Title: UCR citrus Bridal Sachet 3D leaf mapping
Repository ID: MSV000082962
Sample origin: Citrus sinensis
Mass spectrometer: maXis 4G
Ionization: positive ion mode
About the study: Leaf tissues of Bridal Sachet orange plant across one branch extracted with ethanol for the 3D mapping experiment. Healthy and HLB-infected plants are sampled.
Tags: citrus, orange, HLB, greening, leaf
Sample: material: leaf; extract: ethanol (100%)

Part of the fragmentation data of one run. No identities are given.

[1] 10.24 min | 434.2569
165.086 <100.0>
239.179 <91.1>
210.113 <68.9>
367.002 <68.9>
367.202 <64.5>
177.116 <55.6>
367.144 <53.3>
177.098 <51.1>
234.145 <51.1>
267.176 <48.9>
235.958 <46.7>
282.184 <46.7>
415.278 <46.7>
365.144 <44.4>
243.942 <40.0>
386.914 <40.0>
350.156 <37.8>
264.982 <35.6>
344.882 <35.6>
417.266 <33.3>
222.864 <31.1>
284.782 <28.9>
133.085 <26.7>
407.205 <26.7>

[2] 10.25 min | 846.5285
846.522 <100.0>
842.569 <30.4>
714.449 <10.8>
808.035 <10.8>
331.170 <8.5>
419.194 <7.8>
243.120 <7.6>
419.220 <7.6>
844.574 <7.6>
288.077 <6.4>
239.150 <6.2>
287.150 <6.2>
523.271 <6.2>
543.958 <6.2>
479.249 <6.0>
482.849 <6.0>
259.112 <5.7>
290.139 <5.7>
193.108 <5.5>
229.103 <5.5>
525.289 <5.5>
207.105 <5.3>
347.176 <5.3>
522.031 <5.3>
171.063 <5.1>
645.478 <5.1>
155.070 <4.8>
776.737 <4.8>

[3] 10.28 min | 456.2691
456.267 <100.0>
133.085 <29.8>
188.102 <23.9>
390.211 <19.5>
232.135 <17.6>
199.119 <14.1>
389.217 <14.1>
150.074 <13.2>
332.174 <13.2>
277.212 <12.7>
405.921 <12.7>
453.767 <12.7>
144.075 <12.2>
280.821 <11.7>
147.075 <11.2>
298.064 <11.2>
361.232 <11.2>
248.130 <10.7>
284.174 <10.7>
310.197 <10.7>
166.086 <10.2>
288.881 <10.2>
348.722 <10.2>
453.270 <10.2>
454.230 <10.2>
445.271 <9.8>
423.231 <9.3>
410.885 <8.8>

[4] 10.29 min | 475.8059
459.286 <100.0>
277.215 <76.0>
133.083 <73.0>
233.201 <54.0>
475.806 <52.0>
411.728 <51.0>
177.111 <50.0>
121.060 <47.0>
409.245 <47.0>
464.814 <47.0>
467.801 <44.0>
89.056 <42.0>
407.217 <40.0>
408.751 <40.0>
167.102 <39.0>
251.053 <38.0>
298.164 <36.0>
326.205 <32.0>
388.844 <32.0>
411.231 <32.0>
152.114 <30.0>
222.141 <30.0>
271.158 <30.0>
209.046 <29.0>
255.155 <29.0>
148.076 <28.0>
276.152 <28.0>
163.090 <27.0>

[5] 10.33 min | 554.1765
371.103 <100.0>
223.064 <80.6>
355.072 <66.5>
225.045 <65.3>
299.062 <64.5>
372.107 <26.9>
373.101 <24.0>
551.313 <23.1>
284.997 <19.4>
267.000 <17.9>
356.075 <16.2>
224.061 <15.0>
233.180 <14.7>
300.059 <14.2>
281.052 <13.6>
227.039 <13.0>
226.046 <12.7>
89.053 <11.8>
374.092 <11.8>
303.022 <11.3>
284.028 <10.4>
357.066 <10.1>
226.996 <9.8>
552.325 <9.8>
394.815 <9.5>
165.056 <9.2>
91.043 <9.0>
107.067 <9.0>

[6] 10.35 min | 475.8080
177.110 <100.0>
89.057 <78.2>
459.284 <78.2>
209.118 <64.4>
411.226 <56.3>
221.137 <55.2>
408.753 <52.9>
232.130 <49.4>
411.733 <49.4>
323.732 <48.3>
133.081 <44.8>
467.257 <43.7>
122.059 <42.5>
230.112 <42.5>
255.165 <42.5>
277.225 <42.5>
210.123 <40.2>
424.814 <37.9>
121.060 <35.6>
282.816 <35.6>
370.231 <35.6>
400.750 <35.6>
409.241 <34.5>
259.207 <32.2>
184.881 <31.0>
230.152 <31.0>
188.102 <28.7>
386.204 <28.7>

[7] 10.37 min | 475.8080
133.086 <100.0>
411.234 <50.3>
459.289 <35.4>
473.332 <34.8>
277.223 <32.3>
459.255 <31.7>
165.091 <27.3>
121.064 <26.7>
174.135 <23.6>
121.044 <22.4>
278.222 <22.4>
309.275 <21.1>
433.111 <21.1>
113.128 <19.3>
292.161 <18.6>
346.281 <18.6>
411.728 <18.6>
435.223 <18.0>
209.125 <17.4>
265.159 <16.8>
387.242 <16.8>
456.319 <16.8>
177.109 <16.1>
211.132 <16.1>
226.129 <16.1>
401.855 <16.1>
245.992 <15.5>
445.784 <14.9>

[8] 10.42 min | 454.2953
451.288 <100.0>
89.055 <59.8>
389.221 <57.3>
452.290 <57.3>
268.999 <47.6>
326.713 <42.7>
278.232 <36.6>
286.690 <34.2>
210.116 <32.9>
165.090 <31.7>
240.126 <31.7>
178.113 <29.3>
226.118 <28.1>
173.095 <26.8>
277.216 <26.8>
327.960 <26.8>
295.154 <25.6>
393.210 <25.6>
133.053 <24.4>
390.224 <24.4>
443.288 <24.4>
446.276 <24.4>
451.239 <24.4>
233.190 <23.2>
283.182 <23.2>
168.978 <21.9>
452.431 <19.5>
121.063 <18.3>

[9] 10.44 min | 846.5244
846.523 <100.0>
842.565 <15.2>
234.195 <11.3>
843.591 <10.1>
808.003 <8.8>
199.097 <8.6>
216.924 <8.2>
713.435 <8.2>
773.436 <7.4>
215.089 <7.0>
611.325 <6.4>
199.049 <6.2>
807.964 <6.2>
843.551 <6.2>
534.128 <5.8>
737.512 <5.8>
255.109 <5.6>
133.087 <5.3>
262.082 <5.3>
342.938 <5.1>
331.170 <4.9>
708.735 <4.7>
396.935 <4.5>
507.267 <4.5>
431.322 <4.3>
482.930 <4.3>
669.139 <4.3>
713.481 <4.3>

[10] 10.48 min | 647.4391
133.082 <100.0>
647.442 <95.9>
233.192 <65.9>
89.055 <29.5>
239.162 <26.0>
354.918 <21.4>
177.112 <20.8>
277.215 <20.2>
321.242 <20.2>
321.676 <20.2>
255.167 <19.1>
278.217 <19.1>
542.388 <19.1>
322.266 <18.5>
363.257 <18.5>
629.177 <17.9>
137.008 <17.3>
166.095 <17.3>
210.121 <16.8>
535.307 <16.2>
81.070 <15.6>
149.029 <15.6>
645.340 <15.6>
179.113 <14.5>
253.144 <14.5>
287.186 <14.5>
419.763 <13.9>
548.276 <13.3>

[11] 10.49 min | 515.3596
515.362 <100.0>
177.113 <68.1>
133.084 <59.9>
403.230 <58.9>
89.055 <40.6>
404.251 <29.0>
165.090 <24.6>
308.899 <22.2>
121.057 <21.3>
315.207 <17.9>
512.276 <17.9>
233.190 <16.4>
389.776 <16.4>
405.227 <15.9>
87.038 <15.5>
107.964 <15.5>
281.166 <15.0>
509.344 <15.0>
132.075 <14.5>
117.069 <14.0>
170.998 <13.0>
209.103 <13.0>
194.123 <12.6>
243.147 <12.6>
511.816 <12.6>
266.173 <12.1>
303.235 <12.1>
134.085 <11.6>

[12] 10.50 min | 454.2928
451.293 <100.0>
232.127 <41.0>
389.217 <37.3>
89.056 <31.3>
210.129 <31.3>
446.289 <29.9>
114.137 <29.1>
386.737 <26.1>
316.188 <23.9>
128.952 <23.1>
252.865 <23.1>
133.083 <21.6>
262.099 <21.6>
348.224 <21.6>
370.729 <20.9>
155.095 <19.4>
452.310 <18.7>
276.165 <17.9>
387.731 <17.9>
435.367 <17.9>
217.109 <17.2>
375.354 <17.2>
445.264 <17.2>
166.094 <16.4>
105.069 <15.7>
113.130 <14.9>
216.920 <14.9>
435.217 <14.9>

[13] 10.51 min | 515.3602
515.362 <100.0>
89.055 <72.5>
133.085 <57.2>
403.233 <52.7>
165.089 <31.5>
233.191 <24.8>
359.215 <21.6>
221.143 <19.4>
265.164 <16.2>
404.242 <16.2>
328.054 <14.9>
505.798 <13.5>
321.240 <13.1>
455.263 <13.1>
404.213 <12.6>
471.346 <12.6>
498.772 <12.6>
259.208 <12.2>
117.052 <11.7>
513.237 <11.7>
121.068 <11.3>
310.188 <11.3>
447.797 <11.3>
478.788 <11.3>
511.316 <11.3>
277.212 <10.8>
470.351 <10.8>
131.066 <10.4>

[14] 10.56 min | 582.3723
582.371 <100.0>
243.118 <6.5>
89.055 <5.4>
121.062 <4.4>
469.232 <3.5>
579.417 <3.5>
523.280 <3.3>
155.063 <3.1>
156.073 <2.4>
287.138 <2.4>
227.125 <2.2>
298.168 <2.2>
276.158 <2.1>
574.889 <2.1>
124.090 <2.1>
127.037 <2.1>
556.976 <2.1>
142.938 <2.0>
171.062 <1.9>
246.108 <1.9>
139.062 <1.9>
167.051 <1.9>
232.130 <1.9>
492.916 <1.9>
271.162 <1.8>

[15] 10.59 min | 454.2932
451.293 <100.0>
133.081 <30.8>
277.218 <20.3>
389.217 <20.3>
304.693 <17.6>
387.736 <17.6>
425.209 <17.6>
451.234 <16.5>
304.200 <14.3>
357.208 <14.3>
393.215 <14.3>
408.853 <14.3>
437.441 <14.3>
166.090 <13.7>
233.183 <13.2>
452.231 <13.2>
158.964 <12.1>
343.199 <12.1>
348.247 <12.1>
361.242 <12.1>
414.846 <11.0>
389.729 <10.4>
400.895 <10.4>
194.997 <9.9>
231.828 <9.9>
407.829 <9.9>
415.008 <9.9>
108.072 <9.3>

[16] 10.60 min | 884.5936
884.594 <100.0>
277.214 <19.0>
233.190 <16.2>
89.056 <14.1>
868.559 <8.6>
867.576 <8.0>
147.078 <7.8>
91.050 <6.7>
121.061 <6.7>
234.196 <6.5>
440.247 <6.5>
149.092 <6.1>
133.079 <5.9>
290.136 <5.8>
156.173 <5.6>
331.167 <5.6>
870.925 <5.6>
315.181 <5.2>
882.604 <5.2>
87.046 <4.8>
107.081 <4.8>
178.115 <4.5>
403.225 <4.5>
629.412 <4.5>
725.050 <4.5>
763.319 <4.5>
229.140 <4.1>
451.806 <4.1>

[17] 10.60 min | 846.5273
846.529 <100.0>
287.146 <12.3>
843.569 <10.3>
842.588 <9.8>
507.273 <8.4>
808.002 <7.8>
243.121 <7.0>
375.193 <6.8>
773.418 <6.6>
346.849 <6.4>
740.490 <5.9>
842.481 <5.3>
278.898 <5.0>
175.137 <4.6>
694.721 <4.6>
279.146 <4.3>
567.270 <4.3>
90.059 <4.1>
695.412 <4.1>
171.064 <3.9>
183.094 <3.9>
567.304 <3.9>
92.025 <3.7>
757.474 <3.7>
809.010 <3.7>
217.047 <3.6>
234.185 <3.6>
245.107 <3.6>

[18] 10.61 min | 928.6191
928.615 <100.0>
911.592 <17.4>
247.939 <16.7>
135.075 <11.4>
277.217 <11.4>
611.264 <11.0>
655.730 <10.0>
768.491 <10.0>
912.568 <10.0>
924.005 <9.7>
259.227 <9.4>
178.115 <9.0>
168.934 <8.7>
278.189 <8.7>
304.229 <8.7>
165.092 <8.4>
714.440 <8.4>
889.860 <8.4>
92.994 <8.0>
495.850 <8.0>
620.477 <8.0>
913.576 <8.0>
107.083 <7.7>
124.079 <7.7>
294.939 <7.7>
880.904 <7.7>
777.749 <7.4>
805.182 <7.4>

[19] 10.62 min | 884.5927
884.595 <100.0>
87.041 <16.5>
121.066 <13.8>
133.081 <13.5>
277.215 <13.3>
159.102 <10.1>
89.056 <8.6>
233.189 <8.1>
291.038 <7.6>
832.802 <7.6>
522.831 <6.9>
682.581 <6.6>
713.463 <6.6>
870.580 <6.6>
234.192 <6.4>
234.210 <6.4>
235.139 <6.4>
630.718 <6.4>
817.448 <6.4>
163.111 <6.1>
205.094 <6.1>
313.283 <6.1>
647.450 <6.1>
177.111 <5.9>
275.197 <5.9>
734.729 <5.9>
167.201 <5.7>
233.160 <5.7>

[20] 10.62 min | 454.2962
451.294 <100.0>
452.305 <91.7>
147.080 <61.9>
121.058 <54.8>
133.069 <54.8>
133.092 <51.2>
89.050 <41.7>
221.137 <39.3>
232.124 <39.3>
389.214 <39.3>
248.132 <38.1>
445.290 <33.3>
135.081 <32.2>
301.981 <32.2>
166.092 <31.0>
349.182 <31.0>
363.163 <31.0>
178.123 <29.8>
243.102 <28.6>
370.219 <27.4>
389.738 <27.4>
156.068 <25.0>
254.172 <25.0>
300.905 <25.0>
279.088 <22.6>
284.184 <22.6>
288.156 <22.6>
450.296 <22.6>

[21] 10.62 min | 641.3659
641.372 <100.0>
639.382 <15.1>
361.018 <14.3>
418.957 <13.5>
567.150 <12.7>
639.342 <12.7>
173.038 <12.2>
471.104 <11.8>
588.670 <10.6>
137.018 <10.2>
133.079 <9.4>
335.139 <9.4>
175.027 <9.0>
281.041 <9.0>
294.069 <8.6>
528.250 <8.6>
581.326 <8.2>
383.273 <7.8>
433.208 <7.8>
539.777 <7.8>
253.010 <7.3>
639.306 <7.3>
463.256 <6.9>
489.220 <6.9>
121.010 <6.5>
273.149 <6.5>
333.928 <6.5>
529.768 <6.5>

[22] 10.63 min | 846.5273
846.525 <100.0>
199.084 <10.9>
347.161 <8.5>
842.573 <8.0>
808.011 <7.7>
444.284 <7.5>
342.770 <6.2>
523.272 <6.2>
574.824 <5.9>
843.562 <5.9>
419.213 <5.7>
349.173 <5.0>
146.934 <4.0>
376.225 <3.8>
742.485 <3.8>
787.480 <3.8>
844.091 <3.8>
148.082 <3.7>
273.934 <3.7>
331.185 <3.7>
563.417 <3.7>
713.435 <3.7>
569.293 <3.5>
844.592 <3.5>
177.110 <3.3>
235.200 <3.3>
313.274 <3.3>
507.262 <3.3>

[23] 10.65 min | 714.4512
714.448 <100.0>
710.488 <5.1>
711.503 <4.9>
641.349 <4.3>
89.056 <3.4>
463.238 <3.1>
435.216 <2.6>
693.465 <2.6>
133.080 <2.5>
695.458 <2.3>
375.197 <2.3>
199.086 <2.1>
261.098 <2.1>
694.473 <2.0>
188.064 <1.8>
287.149 <1.8>
479.238 <1.7>
507.278 <1.7>
306.139 <1.7>
321.251 <1.7>
257.137 <1.6>
601.308 <1.6>

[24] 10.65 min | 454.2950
452.294 <100.0>
443.301 <87.9>
89.054 <74.7>
445.288 <62.6>
451.309 <61.4>
133.082 <57.8>
445.944 <43.4>
305.180 <37.4>
323.146 <37.4>
149.166 <36.1>
327.206 <32.5>
389.193 <30.1>
391.198 <27.7>
436.265 <27.7>
254.142 <26.5>
262.846 <26.5>
276.152 <25.3>
375.200 <25.3>
378.985 <25.3>
407.244 <25.3>
261.126 <24.1>
408.801 <22.9>
235.124 <21.7>
296.940 <21.7>
158.060 <20.5>
347.141 <20.5>
451.263 <20.5>
149.081 <19.3>

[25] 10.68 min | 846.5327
846.530 <100.0>
842.579 <13.9>
843.576 <12.3>
276.117 <9.0>
825.544 <7.9>
435.225 <7.5>
331.170 <6.1>
522.807 <5.2>
523.278 <5.2>
123.097 <4.6>
190.070 <4.4>
758.234 <4.4>
243.116 <4.3>
401.013 <4.3>
507.280 <4.3>
841.577 <4.3>
844.590 <4.3>
178.108 <4.1>
278.222 <4.1>
436.231 <4.1>
653.918 <4.1>
807.995 <4.1>
316.264 <3.9>
262.107 <3.8>
277.225 <3.8>
595.344 <3.8>
772.202 <3.8>
218.073 <3.6>

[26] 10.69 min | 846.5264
846.525 <100.0>
842.572 <28.7>
808.007 <10.9>
199.087 <7.2>
713.456 <6.2>
843.579 <5.9>
806.414 <5.8>
391.197 <5.6>
139.074 <5.3>
179.137 <4.7>
262.108 <4.4>
155.073 <4.2>
135.114 <4.1>
651.378 <4.1>
774.913 <4.1>
495.347 <3.9>
583.964 <3.7>
845.013 <3.7>
89.052 <3.6>
115.066 <3.6>
216.096 <3.6>
480.256 <3.6>
481.717 <3.6>
713.894 <3.4>
171.069 <3.3>
227.123 <3.3>
756.672 <3.3>
800.956 <3.3>

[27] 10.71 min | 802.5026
802.503 <100.0>
798.544 <12.6>
287.148 <7.4>
133.083 <4.6>
87.039 <4.2>
218.073 <3.9>
463.255 <3.8>
729.403 <3.5>
331.171 <3.4>
233.193 <3.3>
227.133 <3.3>
355.221 <3.2>
215.090 <2.8>
551.302 <2.8>
799.095 <2.8>
435.217 <2.7>
199.086 <2.6>
799.629 <2.6>
625.383 <2.5>
127.034 <2.3>
391.181 <2.2>
679.276 <2.2>
453.883 <2.1>
799.550 <2.0>
149.098 <1.9>
499.344 <1.9>
732.340 <1.9>
333.125 <1.9>

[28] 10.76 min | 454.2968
451.293 <100.0>
389.722 <56.6>
445.791 <44.1>
121.059 <41.2>
389.256 <41.2>
147.083 <39.0>
445.275 <37.5>
221.137 <34.6>
435.235 <31.6>
130.020 <30.9>
165.086 <30.2>
452.298 <29.4>
166.093 <26.5>
111.070 <23.5>
345.733 <22.1>
438.280 <22.1>
90.058 <20.6>
287.153 <20.6>
134.085 <19.1>
188.100 <19.1>
278.237 <19.1>
286.914 <19.1>
417.755 <18.4>
113.128 <17.7>
108.002 <16.9>
304.196 <16.9>
257.130 <16.2>
449.283 <16.2>

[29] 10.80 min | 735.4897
735.495 <100.0>
177.109 <57.1>
321.243 <51.4>
133.085 <41.4>
89.055 <39.0>
233.190 <31.4>
669.438 <28.1>
131.067 <24.3>
397.242 <23.3>
234.195 <20.9>
327.868 <20.9>
279.160 <18.6>
283.171 <17.6>
623.366 <17.6>
91.075 <16.7>
670.420 <16.7>
731.418 <16.2>
175.091 <15.7>
137.062 <15.2>
193.122 <14.3>
117.090 <13.8>
371.205 <13.8>
685.955 <13.8>
322.247 <13.3>
277.091 <12.4>
277.216 <12.4>
307.145 <12.4>
327.042 <12.4>

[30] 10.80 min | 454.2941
451.294 <100.0>
389.223 <56.3>
452.311 <55.6>
89.054 <51.1>
233.185 <40.7>
445.289 <27.4>
446.293 <26.7>
150.067 <25.9>
278.231 <25.9>
304.146 <25.2>
445.784 <23.7>
321.115 <23.0>
133.090 <20.7>
165.092 <20.7>
378.215 <20.0>
210.120 <19.3>
266.171 <19.3>
113.113 <18.5>
252.162 <18.5>
188.062 <17.8>
190.019 <17.8>
296.694 <17.8>
177.118 <17.0>
127.036 <16.3>
175.096 <15.6>
309.196 <15.6>
402.796 <15.6>
397.237 <14.1>

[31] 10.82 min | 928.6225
928.629 <100.0>
233.190 <33.7>
147.073 <26.1>
924.024 <18.5>
133.080 <17.0>
442.288 <12.3>
889.537 <10.9>
277.235 <10.5>
913.592 <10.5>
910.617 <9.8>
103.056 <9.4>
785.461 <9.4>
278.232 <9.1>
322.876 <9.1>
845.545 <8.3>
911.593 <8.3>
89.058 <8.0>
259.111 <8.0>
516.876 <8.0>
762.448 <8.0>
782.747 <8.0>
459.102 <7.2>
539.685 <7.2>
565.242 <7.2>
709.022 <7.2>
848.881 <7.2>
876.834 <7.2>
911.160 <7.2>

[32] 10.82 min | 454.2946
451.291 <100.0>
234.193 <42.1>
133.083 <41.3>
121.065 <38.9>
298.164 <37.3>
452.301 <34.9>
277.218 <33.3>
265.160 <27.8>
383.960 <24.6>
276.154 <23.8>
409.186 <23.8>
165.099 <22.2>
349.186 <21.4>
445.785 <21.4>
446.308 <21.4>
209.124 <20.6>
302.123 <19.8>
89.050 <19.0>
149.083 <17.5>
332.851 <17.5>
282.178 <16.7>
389.719 <16.7>
233.188 <15.9>
188.924 <15.1>
445.279 <15.1>
123.066 <14.3>
237.135 <14.3>
321.850 <14.3>

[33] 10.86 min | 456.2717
456.270 <100.0>
121.060 <25.7>
133.081 <19.0>
445.275 <11.7>
277.211 <11.2>
149.096 <10.5>
89.054 <10.0>
209.141 <10.0>
199.121 <9.2>
144.072 <8.7>
177.111 <8.2>
188.096 <7.7>
453.676 <7.2>
80.049 <7.0>
301.960 <7.0>
87.039 <6.5>
326.205 <6.0>
334.078 <6.0>
351.008 <6.0>
417.017 <5.2>
147.082 <5.0>
109.058 <4.7>
200.097 <4.7>
411.844 <4.7>
238.857 <4.5>
155.058 <4.2>
408.197 <4.2>
435.244 <4.2>

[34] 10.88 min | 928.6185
928.616 <100.0>
277.217 <23.8>
757.473 <18.4>
133.085 <13.3>
925.014 <13.0>
912.598 <12.2>
792.018 <10.2>
881.473 <8.8>
119.081 <7.9>
362.241 <7.6>
924.018 <7.6>
149.129 <7.4>
211.134 <7.4>
233.193 <7.4>
371.848 <7.4>
209.116 <6.8>
354.885 <6.8>
374.083 <6.8>
580.019 <6.8>
459.273 <6.5>
494.322 <6.5>
819.964 <6.5>
178.127 <6.2>
199.098 <6.2>
772.704 <6.2>
832.058 <6.2>
89.056 <5.9>
132.980 <5.9>

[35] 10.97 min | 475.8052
464.814 <100.0>
133.084 <87.1>
239.153 <81.2>
451.227 <69.4>
411.728 <67.0>
459.276 <62.4>
276.155 <57.7>
285.224 <57.7>
147.075 <54.1>
408.758 <50.6>
277.212 <48.2>
467.293 <40.0>
265.164 <38.8>
409.260 <38.8>
419.242 <38.8>
465.840 <37.6>
89.049 <36.5>
155.092 <36.5>
226.116 <35.3>
131.069 <32.9>
169.877 <31.8>
218.077 <31.8>
221.124 <31.8>
232.128 <31.8>
348.226 <31.8>
219.123 <30.6>
474.280 <30.6>
165.089 <29.4>

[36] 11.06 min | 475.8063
133.081 <100.0>
177.110 <69.4>
89.056 <59.8>
475.807 <42.1>
467.281 <30.2>
147.078 <28.2>
467.796 <27.3>
276.150 <25.4>
233.181 <24.9>
221.141 <23.4>
165.089 <22.0>
166.093 <21.1>
121.062 <20.6>
459.276 <20.1>
124.076 <19.6>
144.070 <18.7>
373.024 <17.7>
189.104 <17.2>
80.050 <16.7>
408.743 <16.7>
371.218 <16.3>
409.245 <15.8>
460.185 <15.8>
234.191 <15.3>
287.145 <14.8>
103.044 <14.4>
450.749 <14.4>
465.820 <14.4>

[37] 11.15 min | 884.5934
884.594 <100.0>
233.192 <34.1>
277.212 <25.3>
133.088 <22.6>
868.569 <15.5>
867.573 <13.5>
177.102 <11.9>
89.054 <11.7>
87.042 <11.2>
234.193 <11.0>
177.133 <9.0>
149.083 <7.6>
247.215 <7.6>
375.198 <7.4>
759.501 <7.4>
131.066 <7.2>
335.242 <7.2>
648.420 <6.7>
713.421 <6.7>
88.044 <6.5>
165.065 <6.5>
315.172 <6.5>
523.262 <6.5>
277.239 <6.3>
209.092 <6.1>
278.219 <6.1>
165.096 <5.8>
679.921 <5.6>

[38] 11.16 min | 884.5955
884.593 <100.0>
233.192 <21.9>
277.215 <10.9>
89.056 <8.5>
121.065 <8.3>
278.220 <7.5>
655.339 <6.8>
321.243 <6.6>
177.106 <6.5>
133.083 <6.1>
869.552 <6.0>
191.107 <5.6>
175.114 <5.5>
234.204 <5.5>
265.175 <5.1>
836.427 <5.1>
115.044 <5.0>
148.087 <5.0>
315.188 <5.0>
867.675 <5.0>
494.285 <4.8>
216.056 <4.6>
101.903 <4.5>
163.114 <4.3>
548.758 <4.3>
135.066 <4.1>
193.114 <4.1>
291.169 <4.1>

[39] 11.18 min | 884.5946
884.591 <100.0>
89.056 <11.6>
277.224 <11.5>
133.083 <11.2>
867.573 <10.2>
233.188 <8.1>
234.164 <6.1>
177.146 <5.2>
179.149 <5.0>
713.455 <4.9>
135.075 <4.4>
463.253 <4.4>
801.481 <4.3>
90.062 <4.1>
234.195 <4.0>
544.716 <4.0>
507.894 <3.6>
150.111 <3.5>
650.700 <3.5>
868.591 <3.5>
93.064 <3.4>
140.066 <3.4>
177.112 <3.4>
278.255 <3.4>
165.097 <3.2>
699.270 <3.2>
131.065 <3.1>
151.069 <3.1>

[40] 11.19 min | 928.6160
928.623 <100.0>
89.056 <56.1>
133.082 <31.2>
177.116 <22.8>
165.093 <19.6>
845.552 <19.6>
434.949 <16.9>
837.166 <16.4>
904.289 <16.4>
80.950 <14.8>
87.025 <14.8>
819.965 <14.8>
255.054 <14.3>
911.589 <14.3>
149.089 <13.8>
371.106 <13.8>
926.564 <13.8>
891.009 <13.2>
211.130 <12.7>
277.213 <12.2>
367.177 <12.2>
507.718 <12.2>
135.074 <11.6>
232.914 <11.6>
323.166 <11.6>
846.780 <11.6>
895.158 <11.6>
288.262 <11.1>

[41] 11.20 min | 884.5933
884.594 <100.0>
233.191 <19.6>
89.054 <15.1>
277.207 <12.9>
165.087 <12.7>
867.573 <11.0>
121.066 <7.6>
713.440 <6.0>
133.084 <5.9>
175.085 <5.8>
278.219 <5.4>
714.447 <5.4>
309.175 <4.7>
481.253 <4.2>
147.080 <4.1>
649.487 <4.1>
868.566 <4.1>
131.073 <3.9>
536.303 <3.5>
603.505 <3.5>
823.565 <3.5>
520.744 <3.4>
881.567 <3.4>
150.066 <3.3>
818.474 <3.3>
611.354 <3.1>
870.048 <3.1>
121.051 <3.0>

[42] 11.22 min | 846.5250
846.531 <100.0>
842.572 <21.0>
234.193 <9.6>
233.186 <7.4>
808.010 <6.6>
825.546 <5.8>
773.427 <5.4>
713.443 <4.9>
331.170 <4.4>
843.565 <4.4>
843.532 <4.3>
435.226 <4.2>
419.092 <4.0>
287.156 <3.9>
524.282 <3.8>
134.092 <3.6>
178.114 <3.5>
193.123 <3.5>
277.229 <3.5>
639.406 <3.5>
90.979 <3.3>
89.057 <3.2>
215.089 <3.2>
420.114 <3.1>
726.666 <3.1>
835.636 <3.1>
844.570 <3.1>
128.026 <3.0>

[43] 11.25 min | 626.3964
626.398 <100.0>
371.103 <38.7>
355.072 <17.7>
299.060 <16.7>
223.062 <15.3>
225.044 <15.2>
285.009 <14.5>
372.097 <8.3>
359.027 <5.9>
281.049 <5.4>
356.068 <5.4>
300.064 <5.1>
297.083 <4.5>
373.087 <4.5>
149.044 <4.2>
199.093 <4.1>
445.116 <4.0>
243.122 <3.9>
232.094 <3.8>
266.999 <3.7>
215.090 <3.6>
429.067 <3.2>
447.123 <3.2>
283.029 <3.0>
430.087 <3.0>
623.449 <2.6>
167.055 <2.6>
224.060 <2.6>

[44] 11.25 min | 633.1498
633.151 <100.0>
373.100 <21.0>
225.055 <16.0>
374.097 <14.5>
357.066 <10.7>
371.092 <10.0>
301.059 <9.4>
287.004 <8.6>
227.043 <8.6>
223.061 <8.2>
372.104 <8.1>
361.028 <7.1>
224.064 <6.1>
285.009 <5.9>
286.009 <5.5>
375.094 <5.3>
299.070 <5.1>
226.050 <4.1>
355.080 <4.1>
250.982 <3.9>
447.134 <3.9>
303.020 <3.5>
341.025 <3.5>
284.037 <3.3>
191.009 <3.2>
362.025 <3.1>
468.693 <3.0>
359.066 <2.9>

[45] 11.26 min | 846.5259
846.523 <100.0>
842.571 <10.0>
243.116 <8.6>
89.055 <5.4>
234.194 <5.4>
133.080 <5.1>
508.297 <5.1>
595.336 <4.7>
843.567 <4.7>
115.081 <4.6>
773.451 <4.5>
279.173 <4.4>
347.171 <4.4>
167.109 <4.2>
435.244 <3.7>
479.246 <3.6>
843.434 <3.5>
500.801 <3.4>
770.761 <3.4>
215.095 <3.2>
574.379 <3.2>
825.552 <3.2>
179.116 <3.1>
376.204 <3.1>
520.649 <3.1>
555.750 <3.1>
713.453 <3.1>
278.215 <3.0>

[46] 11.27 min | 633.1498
633.148 <100.0>
373.109 <24.8>
225.039 <17.7>
281.055 <15.6>
372.103 <13.8>
446.129 <10.4>
357.068 <8.3>
392.753 <8.3>
374.075 <7.9>
371.070 <7.5>
299.065 <7.1>
371.103 <7.1>
227.044 <6.9>
288.018 <6.7>
360.031 <6.1>
431.095 <6.1>
301.062 <5.5>
362.044 <5.3>
286.031 <5.1>
223.055 <4.9>
224.073 <4.9>
504.091 <4.9>
209.004 <4.7>
230.035 <4.7>
303.109 <4.7>
487.996 <4.7>
500.295 <4.7>
630.422 <4.7>

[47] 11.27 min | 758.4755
758.473 <100.0>
754.523 <5.3>
755.525 <4.8>
347.169 <3.6>
199.094 <3.4>
419.221 <3.3>
479.248 <3.0>
507.278 <2.9>
685.376 <2.8>
127.034 <2.3>
244.122 <2.3>
685.335 <2.0>
753.950 <2.0>
218.082 <1.9>
435.219 <1.7>
303.143 <1.6>
331.176 <1.6>
744.771 <1.5>

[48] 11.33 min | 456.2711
456.272 <100.0>
89.056 <11.1>
133.089 <8.7>
158.015 <5.9>
389.215 <5.6>
254.145 <4.8>
358.191 <4.8>
175.990 <4.2>
278.243 <4.1>
375.199 <4.1>
188.100 <3.9>
445.288 <3.9>
103.033 <3.8>
204.022 <3.8>
270.142 <3.8>
326.704 <3.8>
407.209 <3.8>
166.083 <3.6>
393.253 <3.5>
446.275 <3.5>
177.113 <3.2>
253.144 <3.2>
209.112 <3.0>
320.176 <3.0>
386.041 <3.0>
433.294 <3.0>
319.238 <2.9>
453.257 <2.9>

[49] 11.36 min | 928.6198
928.615 <100.0>
397.245 <16.3>
89.057 <14.6>
133.082 <11.0>
233.191 <11.0>
277.220 <10.2>
165.088 <8.0>
749.594 <8.0>
259.203 <7.5>
557.534 <7.5>
757.458 <7.5>
893.236 <7.2>
95.081 <6.9>
121.060 <6.6>
411.808 <6.6>
743.062 <6.6>
788.929 <6.6>
924.011 <6.6>
419.239 <6.4>
633.234 <6.4>
779.664 <6.4>
161.100 <6.1>
167.103 <6.1>
287.144 <6.1>
528.865 <5.8>
754.123 <5.8>
177.099 <5.5>
277.069 <5.5>

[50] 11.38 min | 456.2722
456.273 <100.0>
445.281 <16.6>
389.222 <8.3>
115.035 <8.1>
188.102 <7.8>
445.786 <7.8>
370.727 <7.6>
454.293 <7.3>
351.181 <6.8>
390.738 <6.8>
260.172 <6.5>
144.073 <6.0>
326.207 <6.0>
165.088 <5.8>
144.036 <5.3>
233.200 <4.8>
383.810 <4.8>
385.816 <4.8>
438.236 <4.8>
453.294 <4.8>
226.885 <4.3>
311.145 <4.3>
363.183 <4.3>
407.864 <4.3>
453.248 <4.3>
264.086 <4.0>
198.216 <3.5>
287.142 <3.5>

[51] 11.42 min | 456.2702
456.270 <100.0>
232.129 <14.9>
445.273 <13.0>
304.688 <11.5>
177.106 <9.9>
216.099 <9.9>
261.078 <9.9>
453.278 <9.6>
113.129 <9.3>
148.925 <9.3>
446.290 <9.3>
271.038 <9.0>
121.061 <8.7>
203.115 <8.4>
188.115 <8.1>
282.197 <8.1>
270.318 <7.7>
327.217 <7.7>
382.157 <7.7>
144.074 <7.4>
234.184 <7.4>
410.237 <7.4>
315.190 <7.1>
439.342 <7.1>
133.076 <6.5>
423.262 <6.5>
451.238 <6.5>
207.137 <6.2>
